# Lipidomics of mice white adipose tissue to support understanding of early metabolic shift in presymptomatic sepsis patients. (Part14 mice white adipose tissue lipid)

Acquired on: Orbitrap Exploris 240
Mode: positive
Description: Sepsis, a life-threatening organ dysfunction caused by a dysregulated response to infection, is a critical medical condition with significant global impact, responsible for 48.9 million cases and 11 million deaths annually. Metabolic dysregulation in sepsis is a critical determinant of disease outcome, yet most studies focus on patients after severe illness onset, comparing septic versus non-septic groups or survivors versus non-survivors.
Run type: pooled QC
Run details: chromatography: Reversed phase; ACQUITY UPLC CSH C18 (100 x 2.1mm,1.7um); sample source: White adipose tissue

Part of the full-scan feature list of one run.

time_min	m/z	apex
9.52	819.635	6.5e5
9.52	300.145	6.2e5
9.53	860.329	5.0e6
9.53	1151.861	1.5e6
9.53	399.770	1.3e6
9.53	1149.306	1.1e6
9.54	876.341	3.5e6
9.54	820.359	2.9e6
9.54	682.542	2.7e6
9.54	203.081	1.9e6
9.54	833.673	1.9e6
9.54	850.554	1.3e6
9.54	944.540	6.7e5
9.54	360.029	5.8e5
9.55	891.212	6.9e6
9.55	798.542	6.9e6
9.55	874.343	6.2e6
9.55	864.266	5.3e6
9.55	865.267	4.6e6
9.55	820.197	4.0e6
9.55	503.107	1.9e6
9.55	863.325	1.7e6
9.55	1160.350	1.4e6
9.55	745.193	1.3e6
9.55	859.306	1.3e6
9.55	281.051	1.3e6
9.55	1185.855	1.2e6
9.55	742.540	1.1e6
9.55	878.339	1.1e6
9.55	823.223	1.0e6
9.55	204.823	1.0e6
9.55	932.249	9.6e5
9.55	844.294	9.3e5
9.55	987.308	9.2e5
9.55	205.067	7.9e5
9.55	1163.355	7.8e5
9.55	804.260	7.6e5
9.55	1461.105	6.5e5
9.55	987.547	6.1e5
9.55	913.527	6.0e5
9.55	416.038	6.0e5
9.56	801.161	4.4e6
9.56	299.062	4.2e6
9.56	203.086	3.3e6
9.56	355.070	2.9e6
9.56	957.280	2.8e6
9.56	844.536	2.3e6
9.56	771.576	2.1e6
9.56	845.293	1.5e6
9.56	429.089	1.4e6
9.56	445.120	1.4e6
9.56	204.573	1.4e6
9.56	820.407	1.3e6
9.56	832.292	1.1e6
9.56	908.241	1.1e6
9.56	285.010	9.7e5
9.56	818.639	9.4e5
9.56	1159.348	9.1e5
9.56	227.451	7.7e5
9.56	225.043	6.9e5
9.57	359.029	3.7e6
9.57	779.559	1.9e6
9.57	839.211	1.5e6
9.57	932.202	1.3e6
9.57	415.037	1.2e6
9.57	803.255	9.2e5
9.57	205.072	9.2e5
9.57	851.557	8.7e5
9.57	204.567	8.6e5
9.57	373.099	5.8e5
9.59	861.331	4.2e6
9.59	764.599	3.9e6
9.59	840.210	1.8e6
9.59	826.274	1.4e6
9.59	268.979	1.0e6
9.59	204.817	7.7e5
9.59	1062.214	7.4e5
9.60	954.282	4.9e6
9.60	968.295	2.7e6
9.60	744.195	2.2e6
9.60	851.308	1.3e6
9.60	958.278	1.3e6
9.60	758.222	9.5e5
9.60	867.545	6.5e5
9.61	982.311	7.7e6
9.61	875.344	4.9e6
9.61	877.341	2.2e6
9.61	931.199	1.9e6
9.61	909.231	1.8e6
9.61	933.202	1.4e6
9.61	628.494	8.8e5
9.61	894.301	7.3e5
9.61	536.166	6.1e5
9.62	947.180	2.0e6
9.62	804.159	1.5e6
9.62	1005.264	1.3e6
9.62	745.260	1.0e6
9.62	834.678	9.1e5
9.65	969.298	2.3e6
9.65	224.128	1.2e6
9.66	1000.268	7.2e6
9.66	1046.203	6.2e6
9.66	1044.203	5.9e6
9.66	1048.202	2.4e6
9.66	1057.330	1.5e6
9.66	1056.330	1.2e6
9.66	983.245	1.0e6
9.66	965.230	8.5e5
9.66	556.530	8.0e5
9.67	936.306	2.7e6
9.67	937.307	2.7e6
9.67	1100.267	1.6e6
9.67	875.183	8.5e5
9.68	1028.173	2.5e6
9.68	1028.298	6.5e5
9.74	611.609	2.6e6
9.74	1006.246	6.6e5
9.75	520.509	6.5e6
9.75	726.543	1.3e6
9.75	768.554	1.2e6
9.75	1146.215	1.1e6
9.75	576.475	9.9e5
9.75	1178.187	6.1e5
9.76	560.502	4.0e6
9.76	953.305	8.3e5
9.76	1180.187	6.6e5
9.77	1005.247	1.2e6
9.77	603.439	1.1e6
9.77	632.525	6.8e5
9.78	1160.232	3.8e6
9.78	1132.201	3.3e6
9.78	587.465	1.5e6
9.78	1148.216	1.5e6
9.78	967.320	6.3e5
9.78	727.547	6.0e5
9.79	790.560	2.2e6
9.79	1147.218	1.2e6
9.79	794.606	8.7e5
9.79	814.613	8.6e5
9.79	1127.100	5.8e5
9.80	832.582	4.1e6
9.80	808.584	2.0e6
9.80	810.701	9.8e5
9.80	814.535	6.1e5
9.81	907.242	1.1e6
9.81	848.557	8.8e5
9.81	930.267	8.3e5
9.82	908.248	1.0e6
9.84	862.252	1.6e6
9.84	952.302	1.0e6
9.85	921.204	3.6e6
9.85	920.202	3.5e6
9.85	954.304	7.9e5
9.85	894.552	7.7e5
9.85	841.214	7.5e5
9.86	1194.220	9.2e5
9.86	1164.137	5.9e5
9.87	901.189	1.7e6
9.87	1084.237	6.9e5
9.87	1166.136	6.0e5
9.88	890.283	8.1e6
9.88	895.301	9.5e5
9.89	879.159	4.1e6
9.89	896.301	1.0e6
9.89	928.212	8.5e5
9.89	1197.220	8.1e5
9.90	908.198	1.1e6
9.91	899.140	3.5e6
9.91	895.095	9.7e5
9.91	896.093	9.0e5
9.92	877.160	5.4e6
9.92	836.616	4.1e6
9.92	1196.219	9.6e5
9.92	1065.133	8.8e5
9.92	670.241	7.0e5
9.92	594.244	6.8e5
9.94	630.193	6.0e5
9.95	980.333	7.5e5
9.95	1066.134	7.0e5
9.97	1086.246	1.4e6
9.98	1100.266	3.3e6
9.98	1072.233	2.9e6
9.98	1087.251	1.6e6
9.98	854.249	9.4e5
9.98	912.216	7.5e5
9.98	878.286	6.4e5
9.99	815.214	5.1e6
10.00	603.439	2.0e6
10.01	582.509	6.8e6
10.01	587.465	3.3e6
10.01	1179.189	5.8e5
10.02	894.298	7.3e5
10.02	700.527	5.9e5
10.03	610.541	6.7e5
10.04	936.306	1.7e6
10.05	878.241	8.3e5
10.07	1008.202	7.1e5
10.09	1034.276	8.5e5
10.10	1058.311	3.8e6
10.10	879.242	8.0e5
10.11	760.238	5.7e6
10.11	1023.176	6.9e5
10.12	1002.247	6.8e6
10.12	751.548	7.8e5
10.14	1030.280	3.9e6
10.14	1044.292	2.8e6
10.16	750.543	1.3e6
10.17	967.211	2.3e6
10.17	992.185	1.7e6
10.18	1041.300	6.4e6
10.18	1028.284	5.7e6
10.18	704.212	1.1e6
10.18	1074.296	9.6e5
10.18	360.363	7.4e5
10.18	758.570	6.8e5
10.19	748.586	1.2e6
10.19	1075.296	1.0e6
10.21	1040.300	5.8e6
10.21	1005.166	5.3e6
10.21	1010.252	1.5e6
10.21	870.552	1.1e6
10.21	1010.159	8.5e5
10.21	971.204	8.2e5
10.21	998.247	7.3e5
10.22	1026.284	6.3e6
10.22	786.525	2.2e6
10.22	1000.259	1.3e6
10.22	726.542	1.2e6
10.23	794.606	2.1e6
10.24	1196.220	6.3e5
10.25	824.557	2.3e6
10.25	991.184	2.3e6
10.25	1009.161	2.0e6
10.25	790.614	1.8e6
10.25	688.527	1.1e6
10.25	859.690	9.5e5
10.25	1001.269	9.0e5
10.25	1194.219	6.3e5
10.25	871.558	6.1e5
10.26	990.189	1.9e6
10.26	787.508	1.3e6
10.27	708.512	1.8e6
10.27	989.183	9.9e5
10.27	999.251	8.2e5
10.27	412.778	7.2e5
10.27	1254.188	6.6e5
10.28	1071.218	1.0e6
10.28	1070.221	9.2e5
10.28	1195.220	6.8e5
10.28	875.181	6.3e5
10.31	658.541	4.7e6
10.31	663.496	2.4e6
10.31	679.471	1.4e6
10.31	1060.236	6.1e5
10.32	812.616	8.4e6
10.32	1072.234	6.9e6
10.32	591.499	1.9e6
10.32	709.514	9.2e5
10.32	686.572	7.9e5
10.32	632.458	6.3e5
10.32	664.587	6.0e5
10.32	910.221	5.8e5
10.34	728.230	6.0e6
10.34	636.556	4.9e6
10.34	1203.971	3.7e6
10.34	1086.250	3.0e6
10.34	650.572	2.3e6
10.34	311.258	9.2e5
10.34	1065.133	7.7e5
10.34	574.491	7.1e5
10.34	1091.248	5.8e5
10.35	740.519	5.8e5
10.37	573.488	2.0e6
10.37	337.274	1.0e6
10.37	1090.248	1.0e6
10.38	1147.218	7.8e5
10.38	675.450	6.1e5
10.39	1134.198	1.3e6
10.40	1148.304	1.0e6
10.40	654.509	9.3e5
10.40	1148.219	9.2e5
10.40	970.297	8.1e5
10.40	1151.304	7.4e5
10.41	1132.201	1.4e6
10.41	859.146	9.6e5
10.41	968.301	8.8e5
10.41	817.300	6.7e5
10.42	802.284	3.8e6
10.42	954.280	1.6e6
10.42	1133.203	1.6e6
10.42	1146.217	1.1e6
10.43	1104.171	7.3e6
10.43	1161.233	5.8e6
10.43	1160.232	4.8e6
10.43	876.266	4.2e6
10.43	760.238	3.2e6
10.43	982.314	3.0e6
10.43	891.282	1.8e6
10.43	802.164	1.2e6
10.43	969.299	1.0e6
10.44	821.191	3.1e6
10.44	890.283	1.9e6
10.46	855.149	3.9e6
10.47	744.261	3.3e6
10.47	984.312	2.7e6
10.47	745.262	2.7e6
10.48	1044.331	3.9e6
10.48	928.251	2.7e6
10.49	841.216	1.8e6
10.49	841.171	1.5e6
10.49	822.190	1.5e6
10.50	820.192	6.9e6
10.50	227.022	2.2e6
10.50	718.575	2.2e6
10.50	223.064	1.9e6
10.51	266.999	1.9e6
10.51	388.394	1.7e6
10.51	250.318	1.4e6
10.52	999.113	5.1e6
10.52	429.089	5.0e6
10.53	966.250	5.8e6
10.53	285.010	5.5e6
10.53	1032.316	3.5e6
10.53	360.029	3.3e6
10.53	998.075	3.2e6
10.53	308.026	3.1e6
10.53	860.236	3.0e6
10.53	1024.303	2.7e6
10.53	702.214	2.2e6
10.53	249.568	2.1e6
10.54	1039.316	6.4e6
10.54	1025.301	6.0e6
10.54	840.217	4.5e6
10.54	1000.074	2.9e6
10.54	1012.304	2.7e6
10.54	249.818	2.1e6
10.54	250.325	2.1e6
10.54	286.009	1.4e6
10.55	225.043	4.5e6
10.55	249.577	3.5e6
10.55	344.976	2.4e6
10.55	415.037	2.4e6
10.55	430.089	2.2e6
10.55	301.058	1.9e6
10.55	227.450	1.7e6
10.55	503.107	1.6e6
10.56	203.086	8.4e6
10.56	445.120	3.7e6
10.56	1001.111	3.3e6
10.56	269.978	2.2e6
10.56	283.030	1.8e6
10.57	967.251	3.1e6
10.57	250.076	2.9e6
10.57	1050.302	2.4e6
10.57	227.453	1.4e6
10.58	371.101	5.5e6
10.58	983.266	3.9e6
10.58	249.827	2.8e6
10.58	281.051	2.1e6
10.58	248.059	1.6e6
10.60	998.114	5.4e6
10.60	1000.111	5.3e6
10.60	1007.286	4.5e6
10.60	1045.333	2.5e6
10.60	300.062	2.5e6
10.60	361.025	2.2e6
10.60	431.086	1.3e6
10.61	1014.304	3.1e6
10.61	865.250	1.3e6
10.61	629.454	1.2e6
10.61	704.212	1.1e6
10.62	774.601	3.9e6
10.62	745.557	2.9e6
10.62	1013.306	2.7e6
10.62	1051.299	1.7e6
10.62	1104.263	1.4e6
10.65	708.512	8.3e6
10.65	744.554	6.6e6
10.65	764.574	4.5e6
10.65	722.528	3.9e6
10.65	1102.266	3.6e6
10.65	685.435	2.5e6
10.65	750.558	2.3e6
10.65	682.487	1.8e6
10.65	628.195	1.5e6
10.65	1399.996	1.4e6
10.65	703.214	1.4e6
10.65	760.237	1.2e6
10.65	748.585	1.1e6
10.65	519.139	9.4e5
10.66	751.561	1.9e6
10.66	554.176	1.3e6
10.66	629.196	1.1e6
10.66	630.192	1.0e6
10.66	745.261	8.5e5
10.66	702.414	7.6e5
10.68	778.231	1.1e6
10.68	1105.258	7.0e5
10.69	777.238	1.2e6
10.69	761.589	1.1e6
